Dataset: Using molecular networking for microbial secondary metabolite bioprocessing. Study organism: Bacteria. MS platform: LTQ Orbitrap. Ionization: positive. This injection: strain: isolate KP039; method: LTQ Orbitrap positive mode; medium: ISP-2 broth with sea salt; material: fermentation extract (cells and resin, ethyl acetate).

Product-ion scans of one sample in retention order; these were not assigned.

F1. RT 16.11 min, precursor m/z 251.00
	{204.2624, 201}
	{204.1773, 37}
	{174.9925, 999}
	{98.9844, 744}

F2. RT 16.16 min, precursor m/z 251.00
	{204.1807, 44}
	{199.1557, 39}
	{174.9922, 999}
	{98.9843, 734}

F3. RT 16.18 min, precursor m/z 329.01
	{273.8182, 105}
	{252.9971, 999}
	{252.0033, 69}
	{251.0001, 493}
	{176.9891, 158}
	{174.9921, 329}
	{98.9843, 131}

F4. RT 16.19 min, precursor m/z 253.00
	{210.2645, 45}
	{204.1807, 83}
	{199.1662, 64}
	{178.1779, 44}
	{176.9891, 703}
	{174.9921, 704}
	{110.8758, 41}
	{98.9842, 999}
	{76.9259, 39}
	{71.0805, 43}
	{58.9660, 41}

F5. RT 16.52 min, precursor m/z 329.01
	{311.2217, 31}
	{273.8177, 118}
	{252.9971, 999}
	{252.0037, 66}
	{251.0000, 488}
	{204.2614, 88}
	{176.9891, 156}
	{174.9922, 303}
	{174.1486, 34}
	{98.9843, 144}

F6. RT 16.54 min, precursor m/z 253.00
	{204.2618, 374}
	{204.1779, 66}
	{199.1708, 50}
	{187.8112, 49}
	{176.9890, 660}
	{175.9952, 48}
	{174.9921, 617}
	{146.0253, 48}
	{109.0320, 49}
	{104.8849, 47}
	{98.9842, 999}
	{87.9001, 45}
	{86.8690, 47}
	{78.9519, 52}

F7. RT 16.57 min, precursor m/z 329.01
	{311.2210, 40}
	{273.8174, 124}
	{252.9967, 999}
	{252.0034, 58}
	{250.9997, 537}
	{204.2619, 93}
	{176.9888, 146}
	{174.9919, 325}
	{98.9841, 138}

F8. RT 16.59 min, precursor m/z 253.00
	{239.2892, 58}
	{238.8109, 49}
	{204.2603, 387}
	{199.1643, 60}
	{182.0453, 55}
	{176.9890, 693}
	{175.9961, 91}
	{174.9922, 661}
	{146.8294, 51}
	{118.0784, 48}
	{98.9843, 999}
	{82.0810, 49}
	{78.9843, 50}
	{70.9950, 50}

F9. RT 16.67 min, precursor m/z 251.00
	{204.2611, 216}
	{204.1765, 42}
	{199.1574, 54}
	{174.9921, 999}
	{98.9843, 707}

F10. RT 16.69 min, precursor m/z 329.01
	{311.2215, 49}
	{273.8182, 126}
	{252.9972, 999}
	{252.0037, 68}
	{251.0002, 553}
	{204.2610, 94}
	{188.1646, 100}
	{176.9892, 153}
	{174.9922, 344}
	{98.9843, 146}

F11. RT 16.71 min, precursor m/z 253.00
	{204.2603, 363}
	{204.1757, 62}
	{199.1651, 76}
	{176.9891, 624}
	{174.9921, 638}
	{125.0713, 36}
	{98.9843, 999}
	{95.0288, 45}
	{79.0801, 52}
	{64.0966, 38}
	{62.9813, 38}

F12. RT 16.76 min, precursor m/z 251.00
	{204.2630, 190}
	{204.1775, 34}
	{199.1638, 34}
	{174.9921, 999}
	{98.9842, 665}

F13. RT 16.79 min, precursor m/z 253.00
	{238.9338, 48}
	{204.2626, 323}
	{204.1771, 74}
	{199.1654, 54}
	{176.9891, 617}
	{174.9921, 738}
	{171.9413, 45}
	{157.9529, 41}
	{129.0357, 46}
	{112.0958, 41}
	{109.1120, 43}
	{105.0482, 46}
	{98.9842, 999}
	{98.0204, 45}

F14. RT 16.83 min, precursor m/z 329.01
	{252.9969, 999}
	{252.0034, 54}
	{250.9999, 532}
	{176.9891, 141}
	{174.9921, 302}
	{98.9842, 139}

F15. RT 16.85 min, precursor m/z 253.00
	{244.2928, 43}
	{233.0171, 41}
	{229.9919, 41}
	{204.1777, 64}
	{199.1580, 66}
	{187.1625, 43}
	{182.1256, 40}
	{176.9894, 584}
	{174.9923, 637}
	{160.0009, 47}
	{154.1902, 37}
	{122.8308, 46}
	{98.9844, 999}
	{76.1034, 38}

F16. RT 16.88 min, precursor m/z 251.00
	{216.0193, 33}
	{204.1791, 42}
	{199.1546, 32}
	{174.9922, 999}
	{98.9843, 730}

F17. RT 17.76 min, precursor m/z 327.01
	{251.0001, 999}
	{174.9921, 335}
	{98.9843, 100}

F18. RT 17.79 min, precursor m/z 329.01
	{252.9967, 999}
	{252.0032, 63}
	{251.0000, 542}
	{176.9889, 191}
	{174.9919, 377}
	{98.9842, 185}

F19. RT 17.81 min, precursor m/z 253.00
	{176.9891, 700}
	{175.9955, 31}
	{174.9921, 701}
	{98.9843, 999}

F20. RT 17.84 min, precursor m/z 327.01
	{251.0001, 999}
	{174.9921, 368}
	{98.9843, 108}

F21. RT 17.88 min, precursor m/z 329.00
	{252.9967, 999}
	{252.0032, 55}
	{251.0000, 534}
	{176.9889, 193}
	{174.9919, 390}
	{98.9842, 187}

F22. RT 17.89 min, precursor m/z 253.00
	{204.2628, 46}
	{176.9890, 658}
	{174.9921, 670}
	{98.9842, 999}

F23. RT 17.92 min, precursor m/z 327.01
	{251.0001, 999}
	{174.9921, 343}
	{98.9843, 105}

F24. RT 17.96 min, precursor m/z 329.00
	{252.9967, 999}
	{252.0031, 77}
	{250.9998, 551}
	{176.9889, 175}
	{174.9919, 376}
	{98.9842, 169}

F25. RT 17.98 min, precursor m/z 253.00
	{204.2608, 78}
	{176.9890, 686}
	{175.9953, 40}
	{174.9920, 684}
	{98.9842, 999}

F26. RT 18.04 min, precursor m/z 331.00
	{312.2532, 85}
	{273.8178, 83}
	{254.9940, 473}
	{254.0004, 200}
	{252.9971, 999}
	{252.0035, 92}
	{251.0005, 39}
	{204.2625, 62}
	{176.9891, 339}
	{174.9921, 197}
	{98.9843, 161}

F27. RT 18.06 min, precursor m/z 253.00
	{204.1785, 52}
	{199.1915, 47}
	{188.0629, 41}
	{187.1733, 33}
	{184.1316, 36}
	{176.9893, 727}
	{174.9923, 697}
	{117.0086, 34}
	{106.0504, 45}
	{98.9844, 999}
	{78.9703, 33}
	{59.9808, 33}

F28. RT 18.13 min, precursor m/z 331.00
	{329.2654, 30}
	{312.2531, 95}
	{295.2274, 34}
	{273.8181, 171}
	{254.9940, 451}
	{254.0002, 173}
	{252.9970, 999}
	{252.0033, 109}
	{251.0005, 45}
	{204.2629, 127}
	{176.9890, 310}
	{174.9920, 198}
	{98.9842, 128}

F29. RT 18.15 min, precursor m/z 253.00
	{239.9518, 69}
	{239.2338, 62}
	{204.2629, 480}
	{204.1785, 115}
	{199.1837, 73}
	{180.1962, 62}
	{176.9891, 508}
	{174.9922, 622}
	{155.9621, 62}
	{131.0506, 74}
	{106.1342, 64}
	{98.9844, 999}
	{58.0393, 67}
	{58.0251, 57}

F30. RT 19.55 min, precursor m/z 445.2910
	{427.2796, 999}
	{399.2849, 858}
	{314.1958, 77}
	{273.8181, 63}
	{232.1542, 83}
	{214.1436, 298}
	{186.1488, 493}

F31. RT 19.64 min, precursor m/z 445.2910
	{427.2794, 999}
	{399.2846, 897}
	{314.1956, 88}
	{232.1540, 80}
	{214.1436, 280}
	{186.1487, 472}

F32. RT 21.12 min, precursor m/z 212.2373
	{212.2375, 999}
	{204.1816, 99}
	{203.9486, 57}
	{179.0553, 56}
	{177.0883, 60}
	{122.8421, 48}
	{115.9530, 68}
	{80.8704, 53}
	{67.8927, 45}
	{58.9071, 58}
	{57.9321, 49}
	{56.9086, 57}

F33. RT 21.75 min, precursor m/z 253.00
	{245.7981, 62}
	{236.9625, 54}
	{220.1846, 55}
	{199.1837, 67}
	{187.8092, 51}
	{176.9891, 612}
	{174.9922, 608}
	{152.8035, 51}
	{98.9843, 999}
	{91.9995, 52}
	{89.9404, 53}
	{84.0944, 45}
	{74.8966, 51}
	{64.0722, 47}

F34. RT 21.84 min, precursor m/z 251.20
	{233.1898, 340}
	{223.2053, 53}
	{215.1792, 175}
	{205.1950, 56}
	{191.1792, 37}
	{155.1066, 999}
	{139.1118, 43}
	{121.1012, 73}

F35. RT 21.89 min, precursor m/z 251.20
	{233.1901, 591}
	{223.2057, 67}
	{215.1796, 368}
	{205.1952, 157}
	{191.1797, 99}
	{159.1174, 33}
	{155.1069, 999}
	{151.1120, 34}
	{149.1327, 50}
	{139.1123, 55}
	{135.1171, 50}
	{133.1015, 64}
	{121.1014, 95}
	{109.1016, 31}

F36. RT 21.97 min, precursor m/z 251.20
	{233.1897, 999}
	{215.1792, 691}
	{205.1949, 304}
	{204.2625, 76}
	{191.1793, 173}
	{167.1065, 76}
	{159.1168, 75}
	{155.1066, 179}
	{151.1117, 79}
	{149.1325, 119}
	{135.1168, 78}
	{133.1013, 168}
	{121.1011, 94}
	{109.1012, 89}

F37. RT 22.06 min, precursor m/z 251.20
	{233.1896, 999}
	{215.1790, 649}
	{205.1947, 296}
	{191.1791, 180}
	{181.1220, 63}
	{173.1323, 65}
	{167.1428, 82}
	{167.1063, 80}
	{159.1169, 57}
	{151.1115, 67}
	{149.1323, 94}
	{135.1167, 61}
	{133.1011, 146}
	{109.1012, 71}

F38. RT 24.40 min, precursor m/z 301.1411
	{297.3148, 46}
	{284.0782, 77}
	{283.2267, 96}
	{273.8182, 431}
	{264.1034, 59}
	{261.8720, 44}
	{259.1663, 42}
	{252.1727, 45}
	{252.0889, 59}
	{245.0783, 999}
	{213.0660, 61}
	{204.1788, 59}
	{166.8028, 45}
	{99.0159, 43}

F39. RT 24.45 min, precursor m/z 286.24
	{273.8181, 54}
	{268.2268, 335}
	{240.2320, 68}
	{224.9658, 251}
	{223.9720, 42}
	{222.9687, 999}
	{211.2056, 99}
	{188.9892, 31}
	{186.9922, 283}
	{160.9766, 163}
	{125.0000, 156}

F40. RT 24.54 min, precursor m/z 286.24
	{273.8176, 61}
	{268.2264, 254}
	{240.2320, 62}
	{224.9655, 267}
	{223.9719, 35}
	{222.9683, 999}
	{211.2052, 82}
	{204.2579, 46}
	{188.9888, 36}
	{186.9919, 281}
	{160.9763, 160}
	{124.9998, 155}

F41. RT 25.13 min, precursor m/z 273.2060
	{259.1899, 999}
	{217.1432, 574}
	{203.1275, 322}
	{185.1171, 95}
	{149.0960, 39}
	{139.1117, 48}

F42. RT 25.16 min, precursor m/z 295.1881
	{277.2160, 70}
	{273.8181, 192}
	{190.0578, 68}
	{189.0911, 131}
	{189.0546, 999}
	{171.0440, 101}
	{147.0442, 239}
	{133.0650, 94}

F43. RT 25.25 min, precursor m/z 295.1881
	{288.8923, 41}
	{284.0775, 58}
	{277.2159, 114}
	{273.8180, 378}
	{261.0650, 38}
	{252.0822, 45}
	{235.1118, 58}
	{190.0582, 65}
	{189.0913, 117}
	{189.0546, 999}
	{171.0441, 92}
	{147.0442, 380}
	{133.0649, 98}
	{120.8777, 37}

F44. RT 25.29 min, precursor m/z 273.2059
	{259.1900, 999}
	{217.1432, 559}
	{203.1275, 321}
	{185.1171, 83}
	{149.0961, 39}
	{139.1118, 47}

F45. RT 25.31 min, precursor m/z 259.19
	{259.1901, 999}
	{255.9598, 15}
	{252.0859, 21}
	{211.9260, 13}
	{204.2629, 118}
	{204.1780, 25}
	{203.1276, 376}
	{199.1789, 21}
	{185.1171, 109}
	{163.1982, 16}
	{139.1118, 16}
	{129.1270, 15}
	{112.0466, 16}
	{64.0668, 12}

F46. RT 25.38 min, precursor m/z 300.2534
	{282.2424, 999}
	{273.8180, 207}
	{254.2478, 84}
	{204.1791, 34}
	{90.0551, 186}

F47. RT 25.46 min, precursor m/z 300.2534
	{284.0780, 32}
	{282.2422, 999}
	{273.8174, 43}
	{272.0667, 31}
	{271.8737, 35}
	{254.2472, 140}
	{252.0873, 36}
	{204.2621, 170}
	{204.1770, 32}
	{90.0550, 192}

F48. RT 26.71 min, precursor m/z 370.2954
	{329.2732, 68}
	{325.3298, 83}
	{324.3263, 259}
	{314.2696, 118}
	{296.2586, 422}
	{273.8185, 107}
	{272.2899, 74}
	{272.2511, 71}
	{272.0505, 73}
	{269.2672, 89}
	{268.2637, 999}
	{239.2376, 111}
	{199.1901, 77}
	{132.0658, 438}

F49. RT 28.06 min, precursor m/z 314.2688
	{296.2577, 999}
	{284.0772, 47}
	{273.8176, 68}
	{273.0523, 30}
	{272.2872, 46}
	{268.2628, 200}
	{260.3059, 30}
	{252.1178, 35}
	{239.2363, 416}
	{221.2255, 31}
	{137.1326, 37}
	{125.1329, 37}
	{123.1168, 45}
	{109.1010, 46}

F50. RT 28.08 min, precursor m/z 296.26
	{284.0775, 36}
	{273.8177, 220}
	{268.2629, 999}
	{265.7319, 30}
	{252.1193, 44}
	{204.1819, 41}
	{178.7982, 32}

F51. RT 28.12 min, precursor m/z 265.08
	{237.0869, 999}

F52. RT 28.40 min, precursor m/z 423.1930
	{342.1826, 35}
	{319.1670, 55}
	{302.1599, 49}
	{301.1563, 431}
	{280.1776, 157}
	{279.1742, 999}
	{273.8184, 108}
	{239.1487, 35}
	{133.0650, 262}

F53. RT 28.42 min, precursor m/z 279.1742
	{273.8184, 206}
	{204.1832, 33}
	{173.0965, 32}
	{134.0683, 39}
	{133.0649, 999}

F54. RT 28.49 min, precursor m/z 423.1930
	{405.2644, 35}
	{342.1833, 32}
	{319.1667, 48}
	{302.1591, 44}
	{301.1562, 421}
	{280.1776, 186}
	{279.1742, 999}
	{273.8183, 152}
	{240.1522, 39}
	{239.1492, 45}
	{133.0649, 250}
	{127.1122, 42}

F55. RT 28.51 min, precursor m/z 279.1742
	{273.8181, 438}
	{265.7115, 48}
	{264.1034, 70}
	{252.1044, 51}
	{225.9698, 44}
	{204.1837, 75}
	{199.1968, 45}
	{183.9520, 39}
	{173.0961, 60}
	{134.0686, 43}
	{133.0650, 999}
	{114.0149, 37}
	{105.0147, 37}
	{74.9122, 37}

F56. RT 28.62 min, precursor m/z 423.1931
	{329.2744, 60}
	{319.1673, 51}
	{302.1586, 55}
	{301.1562, 428}
	{284.0782, 84}
	{280.1783, 171}
	{279.1744, 999}
	{273.8181, 368}
	{243.2491, 34}
	{240.1526, 56}
	{239.1487, 73}
	{204.1832, 59}
	{199.1971, 37}
	{133.0650, 281}

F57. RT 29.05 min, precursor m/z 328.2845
	{311.2769, 35}
	{310.2733, 999}
	{282.2785, 72}
	{273.8175, 118}
	{252.9967, 240}
	{250.9996, 125}
	{239.2366, 32}
	{204.2629, 91}
	{176.9887, 41}
	{174.9917, 81}
	{98.9841, 33}

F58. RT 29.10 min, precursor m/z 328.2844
	{310.2733, 999}
	{284.0782, 46}
	{282.2783, 92}
	{273.8176, 216}
	{264.1030, 37}
	{252.0026, 45}
	{199.1810, 37}

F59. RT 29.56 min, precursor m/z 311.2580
	{293.2467, 142}
	{282.2784, 46}
	{280.2348, 34}
	{279.2314, 999}
	{273.8177, 120}
	{261.2208, 79}
	{243.2103, 46}
	{203.1274, 49}

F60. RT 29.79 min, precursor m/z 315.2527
	{259.1897, 999}
	{203.1272, 392}
	{185.1169, 111}

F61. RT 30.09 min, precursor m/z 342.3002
	{329.2525, 64}
	{324.2889, 999}
	{296.2935, 216}
	{284.0771, 116}
	{280.7422, 58}
	{273.8174, 476}
	{265.7992, 59}
	{254.0486, 68}
	{204.1836, 75}
	{199.1773, 66}
	{198.9163, 61}
	{136.9654, 52}
	{132.0023, 52}
	{105.8685, 49}

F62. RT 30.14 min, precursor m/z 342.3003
	{329.2500, 51}
	{324.2888, 999}
	{296.2938, 159}
	{284.0779, 61}
	{273.8176, 358}
	{264.1056, 56}
	{252.0818, 53}
	{208.7733, 37}
	{193.7865, 34}
	{190.8076, 39}
	{149.0560, 34}
	{139.0960, 40}
	{111.1036, 36}
	{84.9481, 37}

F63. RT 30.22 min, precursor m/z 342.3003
	{340.3147, 34}
	{329.2627, 51}
	{324.2888, 999}
	{296.2938, 157}
	{284.0766, 52}
	{273.8175, 346}
	{265.7048, 44}
	{264.1028, 46}
	{252.0917, 62}
	{204.9525, 34}
	{204.1828, 47}
	{199.2238, 34}
	{199.1833, 51}
	{174.9095, 35}

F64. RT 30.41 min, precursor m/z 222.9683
	{208.2375, 35}
	{199.1813, 41}
	{178.9865, 35}
	{161.1064, 42}
	{160.9763, 999}
	{151.9145, 34}
	{148.9538, 38}
	{132.9515, 31}
	{124.9997, 106}
	{120.9599, 39}
	{112.0392, 35}
	{98.9841, 118}
	{75.9814, 34}
	{62.9190, 32}

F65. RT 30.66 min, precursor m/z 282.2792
	{273.8177, 195}
	{266.2550, 62}
	{265.2520, 999}
	{264.1042, 34}
	{263.2348, 33}
	{248.2450, 81}
	{247.2415, 755}
	{211.1352, 68}
	{177.1637, 63}
	{163.1480, 42}
	{149.1324, 42}
	{135.1167, 43}
	{134.0963, 104}

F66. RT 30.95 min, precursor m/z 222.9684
	{204.1845, 64}
	{203.9208, 43}
	{201.1938, 50}
	{193.1688, 39}
	{179.8532, 41}
	{160.9764, 999}
	{124.9994, 139}
	{112.0468, 43}
	{101.8826, 40}
	{100.0446, 37}
	{99.0013, 49}
	{98.9842, 124}
	{63.9495, 32}

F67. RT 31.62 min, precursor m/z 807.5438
	{807.5405, 500}
	{719.4846, 72}
	{645.2912, 106}
	{616.9089, 46}
	{552.3055, 230}
	{551.3022, 999}
	{507.2754, 85}
	{448.1186, 60}
	{373.1908, 48}
	{284.0775, 124}
	{273.8176, 424}
	{265.7200, 50}
	{264.1034, 59}
	{252.0654, 89}

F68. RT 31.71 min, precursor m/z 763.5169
	{763.5137, 365}
	{757.0855, 35}
	{675.4619, 60}
	{651.9636, 46}
	{645.2958, 80}
	{508.2798, 220}
	{507.2762, 999}
	{463.2497, 107}
	{385.1199, 34}
	{284.0786, 43}
	{273.8174, 310}
	{264.1031, 45}
	{252.0695, 44}
	{204.1840, 51}

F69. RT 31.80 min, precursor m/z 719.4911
	{719.4882, 233}
	{645.3067, 56}
	{631.4374, 64}
	{486.6654, 32}
	{464.2540, 186}
	{463.2498, 999}
	{419.2248, 61}
	{329.2397, 46}
	{284.0783, 51}
	{273.8175, 221}
	{271.0521, 31}
	{252.0729, 35}
	{204.1825, 45}

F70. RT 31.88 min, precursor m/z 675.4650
	{675.4631, 173}
	{651.9128, 39}
	{645.3087, 78}
	{587.4120, 58}
	{448.1329, 41}
	{420.2272, 156}
	{419.2238, 999}
	{375.1980, 62}
	{329.2398, 58}
	{284.0773, 50}
	{273.8175, 67}
	{272.0714, 34}
	{204.1824, 35}
	{199.1694, 44}

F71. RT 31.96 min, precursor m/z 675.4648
	{675.4626, 208}
	{645.2765, 65}
	{587.4097, 80}
	{448.1084, 50}
	{420.2271, 176}
	{419.2239, 999}
	{393.2077, 36}
	{375.1976, 76}
	{329.2238, 42}
	{284.0775, 62}
	{273.8174, 297}
	{265.7282, 36}
	{252.0599, 55}
	{199.1590, 36}

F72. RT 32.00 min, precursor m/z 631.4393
	{631.4360, 46}
	{581.0889, 35}
	{543.3829, 77}
	{376.2013, 126}
	{375.1978, 999}
	{331.1715, 60}
	{329.2128, 36}
	{315.0869, 33}
	{284.0776, 63}
	{273.8173, 285}
	{264.1027, 42}
	{204.1821, 55}

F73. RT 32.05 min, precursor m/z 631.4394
	{631.4366, 64}
	{543.3845, 66}
	{376.2008, 176}
	{375.1979, 999}
	{349.1819, 38}
	{331.1717, 56}
	{284.0769, 41}
	{273.8174, 230}
	{204.1802, 37}

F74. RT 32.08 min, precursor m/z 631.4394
	{631.4373, 999}
	{543.3887, 38}
	{537.3486, 34}
	{448.1195, 37}
	{443.5002, 24}
	{406.7431, 24}
	{376.2011, 134}
	{375.1981, 737}
	{339.0892, 27}
	{331.1714, 44}
	{329.2325, 32}
	{284.8194, 27}
	{284.0775, 38}
	{273.8174, 232}

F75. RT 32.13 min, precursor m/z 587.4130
	{587.4102, 78}
	{499.3587, 55}
	{448.1296, 60}
	{332.1752, 133}
	{331.1719, 999}
	{287.1460, 51}
	{284.0764, 65}
	{273.8175, 101}
	{273.0525, 45}
	{272.2946, 57}
	{271.9069, 64}
	{252.0729, 50}
	{204.1789, 42}
	{165.8608, 41}

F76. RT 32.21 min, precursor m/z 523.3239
	{464.3050, 252}
	{463.3016, 999}
	{403.2804, 103}
	{366.2685, 48}
	{365.2650, 244}
	{273.8173, 47}

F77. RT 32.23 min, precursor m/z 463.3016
	{404.2840, 190}
	{403.2805, 999}
	{381.2992, 100}
	{273.8173, 110}

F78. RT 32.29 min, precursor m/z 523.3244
	{464.3051, 264}
	{463.3016, 999}
	{403.2808, 92}
	{366.2686, 41}
	{365.2650, 239}
	{284.2660, 63}
	{283.2628, 37}
	{273.8174, 72}

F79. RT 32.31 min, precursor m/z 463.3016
	{448.1488, 36}
	{404.2842, 267}
	{403.2807, 999}
	{381.2985, 108}
	{284.0776, 36}
	{273.8176, 82}
	{272.2872, 50}
	{272.2280, 31}
	{272.2052, 39}
	{272.1231, 31}
	{271.7661, 30}
	{252.0826, 31}
	{204.2589, 58}

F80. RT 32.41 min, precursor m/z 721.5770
	{645.3221, 65}
	{448.1420, 37}
	{441.4724, 31}
	{398.2769, 180}
	{397.2734, 999}
	{329.2480, 47}
	{284.0773, 44}
	{273.8174, 252}
	{264.1034, 42}
	{252.0791, 49}
	{199.1743, 30}

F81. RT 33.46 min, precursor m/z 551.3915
	{440.2685, 201}
	{439.2651, 999}
	{328.1438, 39}
	{327.1404, 241}
	{273.8173, 36}
	{215.0158, 30}

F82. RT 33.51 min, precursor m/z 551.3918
	{440.2683, 193}
	{439.2649, 999}
	{327.1402, 265}
	{215.0156, 34}

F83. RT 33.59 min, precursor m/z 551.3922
	{440.2686, 181}
	{439.2651, 999}
	{327.1405, 269}
	{215.0159, 34}

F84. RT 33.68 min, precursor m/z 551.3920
	{440.2686, 226}
	{439.2652, 999}
	{328.1440, 34}
	{327.1405, 242}

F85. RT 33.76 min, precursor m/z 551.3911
	{440.2683, 250}
	{439.2651, 999}
	{328.1436, 34}
	{327.1404, 244}
	{273.8174, 35}
	{215.0156, 30}

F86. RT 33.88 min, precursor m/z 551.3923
	{440.2689, 232}
	{439.2654, 999}
	{328.1440, 41}
	{327.1406, 235}
	{273.8173, 52}
	{215.0158, 32}

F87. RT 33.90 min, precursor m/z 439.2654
	{328.1443, 134}
	{327.1405, 999}
	{273.8174, 99}
	{215.0158, 226}

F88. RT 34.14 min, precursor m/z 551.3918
	{440.2686, 206}
	{439.2650, 999}
	{328.1432, 34}
	{327.1403, 216}
	{273.8171, 139}

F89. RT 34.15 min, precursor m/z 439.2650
	{329.2468, 39}
	{328.1436, 99}
	{327.1403, 999}
	{284.0772, 42}
	{273.8173, 214}
	{264.1034, 34}
	{215.0156, 215}

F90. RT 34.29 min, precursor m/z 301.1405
	{273.8176, 194}
	{264.1040, 32}
	{189.0157, 999}
	{171.0052, 238}

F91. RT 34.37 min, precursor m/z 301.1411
	{284.0790, 39}
	{273.8182, 227}
	{252.0769, 32}
	{189.0161, 999}
	{171.0055, 272}
